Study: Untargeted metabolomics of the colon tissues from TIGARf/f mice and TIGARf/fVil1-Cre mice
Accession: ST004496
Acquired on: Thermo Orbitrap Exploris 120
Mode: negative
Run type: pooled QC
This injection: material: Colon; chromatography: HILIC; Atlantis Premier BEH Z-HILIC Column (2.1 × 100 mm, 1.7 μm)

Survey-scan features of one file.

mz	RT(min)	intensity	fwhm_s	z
136.0074	5.56	1.0e6	3	-
400.9580	5.56	9.1e5	2	-
382.5498	5.56	6.9e5	3	-
377.0121	5.56	5.6e5	2	-
141.0169	5.57	1.5e6	3	-
112.0517	5.57	1.5e6	7	-
179.0561	5.57	9.0e5	7	-
168.9909	5.58	2.3e6	1	-
306.9400	5.58	8.0e5	3	1
199.0013	5.58	4.4e5	4	-
508.0707	5.58	9.0e5	2	1
172.9547	5.58	5.4e5	2	-
135.0331	5.58	4.9e5	5	-
89.0244	5.59	4.0e6	3	-
87.0451	5.59	3.5e6	1	1
117.0194	5.59	2.0e6	2	-
456.9924	5.59	5.3e5	2	-
437.0334	5.59	2.2e6	3	1
445.0190	5.59	8.4e5	4	1
171.0064	5.59	8.3e5	5	-
325.0307	5.59	7.1e5	3	-
337.0555	5.59	6.0e5	3	-
80.9651	5.59	5.7e5	1	-
113.0245	5.59	4.8e5	2	-
319.0479	5.59	4.0e5	4	-
407.0271	5.59	3.5e6	4	1
379.0321	5.59	3.4e6	4	1
425.0375	5.59	2.5e6	2	1
569.0802	5.59	1.4e6	3	1
196.8948	5.59	1.4e6	1	-
544.0838	5.59	1.1e6	2	1
378.0356	5.59	8.5e5	4	-
406.0306	5.59	7.9e5	5	-
530.0681	5.59	7.8e5	2	1
424.0410	5.59	6.7e5	2	-
404.0135	5.59	5.0e5	1	-
752.1318	5.59	4.9e5	2	1
291.0529	5.59	4.9e5	4	-
393.0113	5.59	4.9e5	2	-
497.0484	5.59	4.1e5	1	-
351.0370	5.60	2.9e6	4	1
88.0404	5.60	2.3e6	3	-
307.0478	5.60	2.2e6	4	1
362.0407	5.60	2.0e6	3	1
426.0108	5.60	1.9e6	1	-
274.1045	5.60	1.2e6	2	1
413.0250	5.60	9.8e5	4	1
440.0266	5.60	9.1e5	1	-
279.0526	5.60	7.3e5	3	-
350.0407	5.60	7.0e5	4	-
167.9795	5.60	5.6e5	2	-
103.0401	5.60	4.9e5	5	-
568.0839	5.60	4.7e5	2	-
306.0515	5.60	4.5e5	4	-
550.0717	5.60	4.0e5	1	-
303.0529	5.60	4.0e5	3	-
194.9464	5.60	2.3e6	1	-
459.0306	5.60	1.8e6	4	1
217.9798	5.60	1.3e6	2	-
79.9573	5.60	1.3e6	2	-
239.9618	5.60	1.3e6	2	-
106.9809	5.60	1.2e6	2	-
342.0494	5.60	1.2e6	1	-
313.0443	5.60	7.8e5	2	-
168.9812	5.60	7.7e5	4	-
254.0339	5.60	5.1e5	2	-
80.9652	5.61	1.4e6	1	-
154.0180	5.61	1.2e6	2	-
243.0190	5.61	1.1e6	2	-
85.0295	5.61	8.7e5	5	-
509.0440	5.61	6.2e5	3	-
182.9968	5.61	4.3e5	2	-
389.0849	5.62	3.2e6	2	1
375.0693	5.62	2.2e6	2	1
438.9815	5.62	1.0e6	3	1
607.0213	5.62	7.9e5	2	-
479.9482	5.62	7.9e5	4	1
312.9775	5.62	7.8e5	3	-
619.1044	5.62	6.7e5	2	1
353.0720	5.62	6.6e5	2	-
281.0878	5.62	6.1e5	2	-
633.1202	5.62	5.6e5	2	-
348.9701	5.62	4.1e5	4	-
196.8949	5.62	2.1e6	2	-
663.0480	5.62	8.6e5	3	-
138.9802	5.62	7.2e5	5	-
423.0054	5.63	7.2e5	4	-
423.0069	5.63	5.3e5	1	-
254.9912	5.63	2.2e6	3	1
88.9880	5.63	7.5e5	2	-
429.0577	5.63	6.6e5	2	-
178.8843	5.63	4.9e5	4	-
115.0036	5.63	1.1e6	1	-
326.9889	5.63	9.8e5	3	-
296.0082	5.64	2.2e6	8	-
236.9027	5.64	8.5e5	5	-
328.0345	5.64	5.2e5	2	-
281.0211	5.64	4.3e5	3	-
282.0289	5.65	4.2e6	3	1
512.8227	5.65	9.8e5	4	-
213.0074	5.65	5.0e5	2	-
766.1076	5.65	4.9e5	3	-
308.9782	5.65	4.0e5	4	-
278.9496	5.65	1.4e6	3	-
182.9969	5.65	1.0e6	4	-
334.8798	5.65	9.6e5	4	-
280.0133	5.65	8.7e5	2	-
105.0194	5.65	8.6e5	3	-
316.8691	5.65	7.4e5	4	-
174.9469	5.65	7.3e5	8	-
398.8857	5.65	7.1e5	4	-
390.8997	5.65	6.0e5	5	-
227.0231	5.65	4.8e5	2	-
178.9402	5.66	1.3e6	3	-
232.9025	5.66	5.8e5	2	-
330.8794	5.66	4.7e5	4	-
216.9284	5.66	3.3e6	5	-
202.0788	5.66	3.0e6	13	-
198.9179	5.66	2.7e6	5	-
314.9054	5.66	2.1e6	5	-
203.0866	5.66	2.0e6	12	-
292.9235	5.66	1.9e6	5	-
201.0710	5.66	1.1e6	7	-
196.9507	5.66	5.8e5	2	-
296.8948	5.66	5.8e5	2	-
476.9368	5.66	4.5e5	3	-
273.0380	5.67	5.0e5	2	-
225.0169	5.67	1.1e6	3	-
608.9851	5.67	4.2e5	2	-
558.9400	5.67	4.0e5	6	-
412.8819	5.67	3.9e5	4	-
89.0244	5.68	4.1e6	4	-
362.9858	5.68	2.9e6	3	-
462.9267	5.68	2.2e6	4	1
460.9629	5.68	2.0e6	3	-
633.1203	5.68	1.2e6	2	1
511.0077	5.68	4.4e5	3	-
509.0443	5.68	8.3e5	2	-
607.0212	5.68	7.8e5	2	-
535.1433	5.68	4.8e5	1	-
275.0286	5.68	4.4e5	1	-
207.9922	5.68	4.0e5	2	-
534.1228	5.69	1.4e6	3	1
231.0276	5.69	5.7e5	2	-
322.9939	5.69	4.2e5	3	-
135.0300	5.69	4.3e6	2	-
246.9918	5.69	2.9e6	3	1
88.0404	5.69	2.1e6	6	-
549.0527	5.69	4.6e5	2	-
74.0247	5.70	8.3e5	11	-
158.9254	5.71	4.6e6	1	-
290.0882	5.71	2.8e6	4	1
585.0769	5.71	2.7e6	2	1
298.0239	5.71	1.5e6	3	1
560.1402	5.71	1.2e6	4	1
423.0219	5.71	1.1e6	2	1
152.9863	5.71	1.0e6	2	-
459.0307	5.71	8.7e5	1	-
545.9808	5.71	6.8e5	4	-
487.0998	5.71	2.0e6	2	-
326.9888	5.71	1.1e6	2	-
547.1209	5.71	6.1e5	2	-
428.0262	5.72	2.5e6	3	1
663.0481	5.72	1.6e6	2	1
270.0077	5.72	7.0e5	2	-
323.0286	5.72	6.6e5	2	-
308.0054	5.72	5.7e5	4	-
685.0064	5.72	4.6e5	4	-
520.1071	5.72	4.5e5	2	-
370.0539	5.73	2.0e6	3	1
350.0247	5.73	7.8e5	4	1
565.0744	5.73	4.0e5	5	-
329.9874	5.73	4.2e5	4	-
348.0250	5.74	2.0e6	3	1
322.0445	5.74	1.5e6	4	1
159.0106	5.74	6.3e5	3	-
116.0070	5.74	3.7e6	1	-
72.9931	5.74	3.2e6	4	-
88.0404	5.74	1.9e6	3	-
87.0087	5.74	1.8e6	8	-
277.0371	5.74	1.0e6	4	-
179.0561	5.74	1.0e6	14	-
331.9478	5.74	8.3e5	4	-
305.0322	5.74	6.5e5	4	-
351.0371	5.74	6.3e5	6	-
290.9813	5.74	5.2e5	2	-
203.0822	5.74	4.6e5	12	-
308.9920	5.75	9.7e5	2	-
333.0271	5.75	7.7e5	4	-
279.5666	5.75	7.3e5	4	-
210.0285	5.75	4.0e6	3	-
112.0517	5.75	1.9e6	8	-
583.1989	5.75	5.3e5	3	-
112.0517	5.77	2.7e6	2	-
587.0296	5.77	1.3e6	2	1
853.0513	5.77	4.5e5	2	1
116.9830	5.77	4.0e5	3	-
241.0119	5.78	3.2e6	2	1
637.0578	5.78	1.2e6	3	1
448.0038	5.78	9.3e5	2	-
225.0075	5.78	6.0e5	3	-
150.9707	5.78	5.5e5	2	-
204.9990	5.78	8.8e5	2	-
232.0105	5.78	7.1e5	4	-
409.0427	5.78	5.8e5	3	-
659.0397	5.78	4.3e5	4	1
103.0037	5.78	4.0e5	3	-
120.9809	5.79	1.4e6	2	-
427.0896	5.79	4.1e5	2	-
566.1230	5.79	4.0e5	5	-
421.0639	5.79	3.7e6	2	1
176.9359	5.79	2.5e6	1	-
192.0180	5.79	2.1e6	2	1
88.0404	5.79	2.0e6	5	-
289.9949	5.79	1.7e6	2	-
191.0197	5.79	1.0e6	2	-
632.1001	5.79	6.7e5	2	-
457.1002	5.80	1.4e6	3	1
165.0404	5.80	1.0e6	9	-
470.0580	5.80	9.8e5	2	1
439.0896	5.80	8.9e5	7	1
227.0231	5.80	5.2e5	2	-
147.0299	5.80	5.2e5	7	-
219.9781	5.81	1.8e6	3	-
75.0088	5.81	1.4e6	5	-
519.0521	5.81	7.0e5	2	1
205.0354	5.81	6.8e5	5	-
290.0339	5.81	5.2e5	4	-
373.0291	5.81	4.7e5	2	-
85.0294	5.81	2.1e6	2	-
173.0091	5.81	1.2e6	1	-
112.0517	5.82	2.6e6	3	-
111.0088	5.82	1.4e6	2	-
281.0309	5.82	1.2e6	2	-
241.9601	5.82	8.4e5	3	-
237.9887	5.82	5.9e5	3	-
422.0231	5.82	4.3e5	3	-
303.0129	5.82	1.5e6	2	1
74.0248	5.83	8.1e5	3	-
259.9706	5.83	5.4e5	3	-
134.0472	5.84	1.2e6	5	1
337.0010	5.84	6.0e5	13	-
130.0227	5.85	9.1e5	2	-
174.0125	5.85	6.2e5	2	-
608.0543	5.85	5.3e5	3	1
565.0120	5.85	4.8e5	2	-
88.0404	5.86	1.8e6	3	-
467.0910	5.86	4.4e5	3	1
467.0348	5.86	1.0e6	2	-
261.0381	5.87	9.1e5	2	1
83.0251	5.87	6.1e5	11	-
116.0074	5.87	5.1e5	2	-
232.9761	5.87	1.1e6	3	1
586.0594	5.87	1.8e6	5	1
75.0088	5.87	1.1e6	2	-
191.0197	5.88	1.2e6	3	-
112.0517	5.89	2.1e6	2	-
75.0088	5.89	1.7e6	2	-
629.1349	5.89	1.6e6	5	1
199.0013	5.89	4.4e5	4	-
351.0563	5.89	2.7e6	2	1
365.0528	5.89	4.7e5	3	-
289.0330	5.90	4.9e6	3	-
134.0472	5.90	7.9e5	2	-
138.9707	5.91	4.7e5	5	-
179.0561	5.92	8.0e5	4	-
319.0436	5.92	1.1e6	5	1
88.0404	5.93	1.8e6	5	-
362.0501	5.93	8.8e5	4	1
74.0247	5.93	7.2e5	4	-
122.9853	5.93	6.7e5	2	-
116.0073	5.93	5.6e5	2	-
302.0647	5.93	4.1e5	2	-
630.1939	5.93	5.4e5	4	1
88.0404	5.94	1.6e6	2	-
608.2121	5.94	1.5e6	3	1
169.0464	5.94	1.4e6	3	1
122.9853	5.94	7.9e5	3	-
280.0357	5.94	7.4e5	6	-
646.1677	5.94	5.5e5	4	-
132.0303	5.94	5.3e5	2	-
791.2780	5.95	7.9e5	3	1
128.0354	5.95	4.1e5	5	1
89.0244	5.95	3.3e6	6	-
179.0561	5.95	7.1e5	9	-
387.1169	5.96	1.4e6	5	1
71.0139	5.96	3.2e6	4	-
189.0517	5.96	3.0e6	3	1
221.0602	5.96	1.6e6	7	-
75.0088	5.96	1.2e6	2	-
87.0087	5.96	9.9e5	5	-
74.0248	5.96	8.8e5	3	-
301.9659	5.96	4.2e5	7	-
112.0517	5.97	1.9e6	6	-
424.9764	5.97	8.6e5	3	1
769.1269	5.97	7.1e5	3	1
608.0430	5.97	5.6e5	3	1
118.9986	5.97	1.0e6	3	-
147.0299	5.97	8.0e5	3	1
203.0674	5.97	7.7e5	4	1
423.0295	5.97	4.0e5	7	-
88.0404	5.98	1.8e6	6	-
141.0169	5.98	1.4e6	12	1
169.0465	5.99	7.5e5	2	-
87.0087	5.99	9.2e5	4	-
96.9696	6.00	4.1e6	2	-
290.0340	6.00	5.6e5	7	-
141.0171	6.00	1.2e6	2	-
132.0303	6.00	8.8e5	4	1
74.0247	6.00	6.4e5	16	-
306.0766	6.01	7.0e5	11	-
96.9696	6.02	5.0e6	2	-
288.0838	6.02	6.8e5	4	1
83.0251	6.02	5.3e5	3	-
236.9880	6.02	4.2e5	5	-
191.0197	6.03	1.8e6	5	-
111.0088	6.03	7.9e5	3	-
199.0013	6.03	6.1e5	3	-
209.0303	6.03	1.5e6	11	-
118.9986	6.03	1.3e6	4	1
87.0088	6.03	9.2e5	2	1
147.0299	6.03	8.3e5	5	-
536.0687	6.03	6.9e5	4	1
78.9590	6.04	4.4e6	3	-
313.0041	6.04	1.9e6	2	1
100.9880	6.04	6.4e5	3	-
312.0077	6.04	4.5e5	2	-
225.0074	6.04	4.4e5	2	-
351.0371	6.04	6.0e5	3	1
83.0251	6.04	5.3e5	6	-
358.9471	6.04	3.9e5	2	-
427.0525	6.05	6.3e5	5	-
241.0024	6.05	5.8e5	3	-
378.9713	6.05	4.2e5	4	-
98.9643	6.05	4.1e5	1	-
216.9094	6.05	6.0e5	4	-
112.0517	6.07	1.8e6	9	-
134.0472	6.08	1.6e6	1	-
203.1037	6.08	9.5e5	4	1
519.0521	6.08	8.1e5	4	-
199.0013	6.08	8.6e5	2	-
98.9643	6.09	9.4e5	2	-
358.0323	6.09	4.0e5	5	-
174.9374	6.09	1.2e6	2	-
427.0058	6.10	1.7e6	5	1
289.1154	6.10	6.8e5	5	1
176.9169	6.10	8.4e5	3	-
196.8853	6.10	5.8e5	5	-
195.9268	6.10	4.6e5	3	-
191.0197	6.10	1.3e6	2	-
201.0255	6.10	1.1e6	3	-
97.9595	6.10	1.1e6	4	-
625.9378	6.10	9.4e5	3	1
271.1048	6.10	5.6e5	5	-
79.9573	6.10	4.5e5	4	-
98.9643	6.11	1.1e6	1	-
116.9286	6.11	4.5e5	7	-
168.9892	6.11	1.4e6	33	1
174.9374	6.12	2.6e6	2	-
229.0023	6.12	6.7e5	2	-
125.0244	6.12	5.7e5	3	-
191.0197	6.13	2.4e6	4	-
205.0354	6.13	2.2e6	3	1
146.0459	6.13	1.7e6	1	-
147.0299	6.13	1.2e6	2	-
231.1350	6.13	1.2e6	4	-
471.0672	6.13	6.0e5	2	-
100.9880	6.13	5.8e5	4	-
88.0404	6.13	1.4e6	7	-
280.4505	6.13	8.0e5	2	-
483.0863	6.13	6.3e5	1	-
689.0545	6.13	5.5e5	7	-
481.9419	6.13	4.8e5	3	-
235.9737	6.14	3.2e6	4	-
482.9396	6.14	2.0e6	4	-
373.0996	6.14	1.5e6	2	1
459.0823	6.14	1.4e6	2	1
168.9892	6.14	1.2e6	1	-
427.8512	6.14	1.1e6	4	-
211.0013	6.14	1.0e6	2	-
262.9630	6.14	8.5e5	2	-
75.0088	6.14	7.7e5	5	-
308.9783	6.14	7.3e5	2	-
360.1043	6.14	6.1e5	2	-
166.0438	6.14	4.8e5	3	-
315.0124	6.14	4.7e5	2	-
217.0030	6.14	4.8e6	4	1
166.9751	6.14	3.3e6	3	-
561.9079	6.14	2.2e6	3	-
129.0194	6.14	1.8e6	6	-
135.0299	6.14	1.8e6	7	-
147.0299	6.14	1.5e6	2	-
622.9273	6.14	8.0e5	3	1
191.9838	6.14	5.3e5	3	-
478.0618	6.14	5.3e5	1	-
500.9499	6.14	4.9e5	2	-
99.0088	6.14	4.6e5	7	-
135.0185	6.14	4.2e5	2	-
348.0154	6.14	4.2e5	2	-
642.8719	6.14	4.1e5	1	-
